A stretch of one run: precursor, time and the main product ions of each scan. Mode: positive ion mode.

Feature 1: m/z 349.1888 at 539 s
ProductMz;rel. int.
268.276;33
301.882;100
302.876;98
343.249;34
346.266;84

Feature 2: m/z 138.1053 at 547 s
ProductMz;rel. int.
137.090;51
137.105;61
138.107;100

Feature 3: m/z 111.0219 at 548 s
ProductMz;rel. int.
106.021;100

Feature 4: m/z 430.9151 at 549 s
ProductMz;rel. int.
90.973;38
206.943;49
226.952;99
243.068;34
278.907;45
279.900;31
294.937;100
311.814;30
316.851;45
368.879;77
383.289;32
415.253;13
429.274;58
429.313;62

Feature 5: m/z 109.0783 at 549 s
ProductMz;rel. int.
88.924;3
99.512;28
109.077;100

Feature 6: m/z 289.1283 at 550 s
ProductMz;rel. int.
186.122;38
220.932;43
241.912;40
242.844;100

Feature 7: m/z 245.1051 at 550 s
ProductMz;rel. int.
107.974;18
179.977;12
245.101;100

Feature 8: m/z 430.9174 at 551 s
ProductMz;rel. int.
90.974;68
158.962;67
188.058;38
226.948;52
279.085;42
290.964;79
291.864;47
300.026;62
300.890;74
301.371;38
305.337;15
313.096;38
322.864;42
340.792;45
341.192;58
346.789;60
362.181;15
368.874;73
390.383;42
429.289;77
429.316;100

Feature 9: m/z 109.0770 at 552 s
ProductMz;rel. int.
109.049;11
109.077;100
109.134;2

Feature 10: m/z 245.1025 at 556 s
ProductMz;rel. int.
107.972;22
209.079;18
226.959;22
245.100;100

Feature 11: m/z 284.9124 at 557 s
ProductMz;rel. int.
80.949;22
134.089;34
135.117;28
216.922;49
222.903;17
223.252;8
235.086;22
240.922;100
243.116;48
283.173;37

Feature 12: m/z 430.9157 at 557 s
ProductMz;rel. int.
123.077;98
158.966;81
184.889;19
226.949;92
238.885;48
265.969;100
279.908;45
296.095;46
300.891;53
368.880;40
386.911;10
410.996;30
413.214;47
429.174;45
429.243;43
429.283;47
429.340;49

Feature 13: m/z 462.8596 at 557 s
ProductMz;rel. int.
90.978;58
96.924;25
158.965;45
226.954;100
227.947;16
240.911;36
278.949;20
294.951;27
296.927;22
297.084;18
299.876;24
400.820;36
401.807;27
461.265;11
461.313;17

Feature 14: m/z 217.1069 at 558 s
ProductMz;rel. int.
80.948;17
174.112;10
177.106;8
181.157;4
217.106;100

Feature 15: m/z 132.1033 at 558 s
ProductMz;rel. int.
86.098;100

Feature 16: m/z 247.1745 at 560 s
ProductMz;rel. int.
124.088;100
162.050;26

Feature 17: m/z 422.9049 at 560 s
ProductMz;rel. int.
90.976;54
126.027;43
188.904;28
222.909;26
226.953;65
240.807;24
240.922;56
241.220;10
254.060;30
280.909;23
282.937;45
299.200;23
306.900;7
308.913;94
309.899;29
358.854;25
358.914;23
360.855;52
375.324;18
376.896;22
377.885;14
400.930;28
421.212;100

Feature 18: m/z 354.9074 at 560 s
ProductMz;rel. int.
200.929;38
216.918;25
226.949;30
240.918;100
353.302;21

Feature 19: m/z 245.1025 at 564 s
ProductMz;rel. int.
90.980;13
97.101;15
229.153;13
245.101;100

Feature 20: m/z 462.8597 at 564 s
ProductMz;rel. int.
158.963;51
159.015;13
212.005;100
223.912;14
225.052;14
226.947;15
257.948;27
294.930;38
352.995;31
415.254;29

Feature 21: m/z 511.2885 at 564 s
ProductMz;rel. int.
142.942;100
144.941;26
147.001;20
160.945;14
161.042;9
175.031;18
210.915;18
216.924;33
218.917;25
255.072;13
290.830;17
320.854;28
342.833;16
376.876;38
380.684;5
402.815;13
462.821;12
469.383;21
511.283;27

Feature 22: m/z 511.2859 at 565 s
ProductMz;rel. int.
87.043;15
142.938;100
216.921;13
222.920;6
242.912;10
262.881;18
266.854;11
298.879;10
302.885;7
308.906;10
329.116;19
343.220;10
377.170;19
378.828;10
382.842;9
397.214;12
400.836;11
422.765;11
449.825;13
469.370;16
470.381;14
484.058;10
509.333;14

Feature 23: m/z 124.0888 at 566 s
ProductMz;rel. int.
83.061;1
124.088;100

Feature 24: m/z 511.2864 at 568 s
ProductMz;rel. int.
140.070;7
142.940;100
143.830;4
160.951;10
256.967;10
277.142;9
280.903;8
345.162;7
358.137;8
362.822;5
374.984;8
382.839;9
420.829;11
422.800;7
445.815;8
466.834;10
469.370;9
469.444;8
475.284;6
490.821;8
492.969;8
509.476;9
511.285;28

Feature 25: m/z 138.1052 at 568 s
ProductMz;rel. int.
102.513;4
138.105;100

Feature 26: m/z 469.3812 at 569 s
ProductMz;rel. int.
207.206;10
287.177;9
344.798;16
362.839;9
400.824;8
422.790;12
423.927;13
469.378;100

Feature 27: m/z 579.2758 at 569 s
ProductMz;rel. int.
142.935;6
160.951;8
164.921;100
164.950;9
166.914;14
182.932;17
196.075;8
210.926;15
233.076;6
262.879;8
284.842;3
298.874;5
300.889;7
340.841;5
445.786;3
458.379;4
461.012;9
468.841;6
514.899;5
531.718;5
535.852;5
539.439;4

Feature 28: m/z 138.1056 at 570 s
ProductMz;rel. int.
137.111;56
138.100;100

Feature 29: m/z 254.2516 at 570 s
ProductMz;rel. int.
97.100;60
118.968;58
212.239;67
238.116;63
239.166;100

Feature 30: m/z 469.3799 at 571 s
ProductMz;rel. int.
162.906;8
218.934;6
242.931;8
255.091;2
266.832;8
353.802;11
356.819;7
404.766;7
422.790;19
423.791;6
423.949;5
426.924;8
469.379;100

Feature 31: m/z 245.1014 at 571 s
ProductMz;rel. int.
108.947;87
151.096;100
175.948;77
197.988;73

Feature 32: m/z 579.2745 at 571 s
ProductMz;rel. int.
135.119;12
142.938;13
164.922;100
167.083;9
190.895;5
210.927;6
226.948;7
242.934;9
244.099;9
291.219;7
294.938;11
300.881;9
302.856;14
320.853;7
330.882;7
373.155;9
386.815;10
395.031;12
442.691;6
450.815;15
468.815;10
484.712;13
511.284;7
518.804;10
534.845;6
546.772;7
550.746;6
559.289;7

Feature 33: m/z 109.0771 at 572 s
ProductMz;rel. int.
109.075;100

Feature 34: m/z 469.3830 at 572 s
ProductMz;rel. int.
132.172;3
218.079;12
248.958;11
262.968;13
273.136;19
286.817;14
287.181;18
303.810;5
354.822;10
356.835;10
399.101;9
403.133;11
422.782;7
424.790;9
442.798;9
451.000;15
466.919;8
469.377;100

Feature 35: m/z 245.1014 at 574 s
ProductMz;rel. int.
107.967;14
120.003;13
175.953;31
178.125;9
226.951;12
245.101;100

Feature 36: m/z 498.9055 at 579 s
ProductMz;rel. int.
133.983;14
158.964;15
216.921;13
226.951;100
227.964;5
294.944;23
300.880;30
322.879;39
340.821;11
340.867;9
361.019;15
363.927;11
364.854;20
368.747;4
372.166;15
390.860;7
436.857;40
436.942;12
453.830;24

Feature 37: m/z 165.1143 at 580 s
ProductMz;rel. int.
105.042;87
124.083;100
136.091;69

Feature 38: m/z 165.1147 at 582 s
ProductMz;rel. int.
124.089;33
165.114;100

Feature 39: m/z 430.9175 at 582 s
ProductMz;rel. int.
90.977;25
109.086;10
158.962;17
160.972;21
226.950;100
227.950;22
258.928;15
261.214;17
265.111;20
294.954;19
295.158;15
297.004;15
298.021;11
302.218;14
308.143;9
362.929;25
368.877;29
386.866;15
428.285;15
429.207;12
429.253;19
429.316;25

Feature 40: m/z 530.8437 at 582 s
ProductMz;rel. int.
158.960;94
218.912;34
226.955;100
256.174;28
260.950;29
300.866;36
324.965;30
326.888;29
342.843;33
362.917;25
393.299;25
395.087;10
414.971;35
415.833;55
422.987;32
436.921;37
462.964;43
468.841;43
511.243;45
513.012;20

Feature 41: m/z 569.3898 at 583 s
ProductMz;rel. int.
284.037;19
300.882;88
323.238;67
330.359;47
342.206;44
373.173;44
376.917;85
380.826;41
382.956;47
457.258;100
458.269;61
504.845;43
506.807;38
524.779;21
537.401;17

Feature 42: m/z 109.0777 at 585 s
ProductMz;rel. int.
95.913;4
109.077;100

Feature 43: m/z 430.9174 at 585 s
ProductMz;rel. int.
158.965;56
176.974;11
178.092;15
226.950;100
227.031;13
294.921;12
298.878;14
428.439;3

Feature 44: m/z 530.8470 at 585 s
ProductMz;rel. int.
90.981;28
158.964;36
222.909;32
226.946;100
233.912;30
256.966;43
298.858;35
300.875;45
323.861;37
326.950;18
397.014;5
422.818;39
438.808;14
485.986;25
487.373;23
528.472;25
529.014;38

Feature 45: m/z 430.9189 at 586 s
ProductMz;rel. int.
158.967;100
160.032;33
224.868;32
226.950;61
227.980;9
254.926;18
278.903;28
294.942;56
295.152;18
295.945;30
345.226;5
347.803;6
362.928;30
414.890;26
429.234;25
429.280;16
429.310;23

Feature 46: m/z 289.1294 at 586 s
ProductMz;rel. int.
184.882;40
233.138;79
242.844;100
252.021;59

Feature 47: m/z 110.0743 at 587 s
ProductMz;rel. int.
109.077;100
110.072;57
110.118;9
110.226;2

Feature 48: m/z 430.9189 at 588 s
ProductMz;rel. int.
158.965;22
185.799;2
226.952;100
294.936;6
322.865;9
322.911;7
344.949;8
368.878;6
429.379;10

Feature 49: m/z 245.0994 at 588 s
ProductMz;rel. int.
90.976;28
107.966;21
124.107;20
158.971;12
176.062;16
202.136;12
245.101;100

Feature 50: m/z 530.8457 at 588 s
ProductMz;rel. int.
136.945;27
158.965;100
178.004;6
226.953;69
286.971;21
295.984;6
314.022;22
322.863;23
361.987;5
383.837;20
459.940;25
463.006;13
485.812;26
486.875;12
511.289;4
528.405;21
529.026;16

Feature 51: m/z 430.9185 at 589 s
ProductMz;rel. int.
90.975;13
158.968;17
226.952;100
261.141;3
265.112;16
278.898;16
294.937;44
296.862;10
300.892;33
304.986;14
323.870;14
325.320;17
368.860;11
429.282;12
429.341;9

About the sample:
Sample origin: Homo sapiens
Acquired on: maXis
Sample: material: facial skin swab; extract: ethanol-water 1:1; method: C18 reverse phase, ESI positive, maXis; clinical group: healthy
Title: Shiseido skin samples
Keywords: skin, beauty products
Accession: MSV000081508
